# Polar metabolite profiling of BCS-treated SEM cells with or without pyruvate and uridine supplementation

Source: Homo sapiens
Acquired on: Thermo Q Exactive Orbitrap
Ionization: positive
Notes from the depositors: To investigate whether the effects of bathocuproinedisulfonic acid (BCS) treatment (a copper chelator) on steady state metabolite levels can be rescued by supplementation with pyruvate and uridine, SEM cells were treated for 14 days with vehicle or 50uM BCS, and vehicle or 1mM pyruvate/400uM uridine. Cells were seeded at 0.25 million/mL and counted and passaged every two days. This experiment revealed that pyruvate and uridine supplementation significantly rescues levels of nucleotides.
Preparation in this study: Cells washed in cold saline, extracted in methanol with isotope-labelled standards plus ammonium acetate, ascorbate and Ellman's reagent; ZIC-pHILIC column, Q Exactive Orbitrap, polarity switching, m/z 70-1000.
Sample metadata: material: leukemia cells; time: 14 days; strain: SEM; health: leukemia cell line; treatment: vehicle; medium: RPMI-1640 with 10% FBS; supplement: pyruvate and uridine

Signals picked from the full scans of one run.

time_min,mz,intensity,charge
10.46,187.071,7.5e4,-
10.46,190.992,5.4e4,-
10.46,363.052,4.8e4,-
10.46,602.953,4.5e4,-
10.48,209.003,1.3e5,-
10.48,252.992,8.2e4,-
10.48,204.050,7.9e4,-
10.51,321.091,6.3e5,-
10.51,277.102,5.3e5,-
10.51,249.107,3.1e5,-
10.51,164.103,1.9e5,-
10.51,213.087,1.4e5,-
10.51,185.092,1.1e5,-
10.51,430.089,1.0e5,-
10.53,232.140,1.3e5,-
10.53,176.139,4.9e4,-
10.53,268.102,4.4e4,-
10.56,142.026,1.1e5,-
10.56,309.039,5.1e4,-
10.58,146.165,4.4e5,1
10.58,221.076,1.9e5,-
10.58,129.138,1.2e5,-
10.64,278.086,4.2e5,-
10.64,72.081,1.8e5,-
10.64,89.107,1.3e5,-
10.64,300.067,9.6e4,-
10.64,164.084,6.9e4,-
10.66,262.102,1.1e5,-
10.66,245.112,1.0e5,-
10.66,402.031,5.9e4,-
10.66,142.122,4.6e4,-
10.66,264.047,4.4e4,-
10.66,263.049,3.9e4,-
10.69,335.072,2.5e5,-
10.69,475.093,1.3e5,-
10.69,246.000,9.0e4,-
10.69,170.057,8.3e4,-
10.69,357.054,6.0e4,-
10.69,164.091,4.0e4,-
10.71,234.076,3.1e5,-
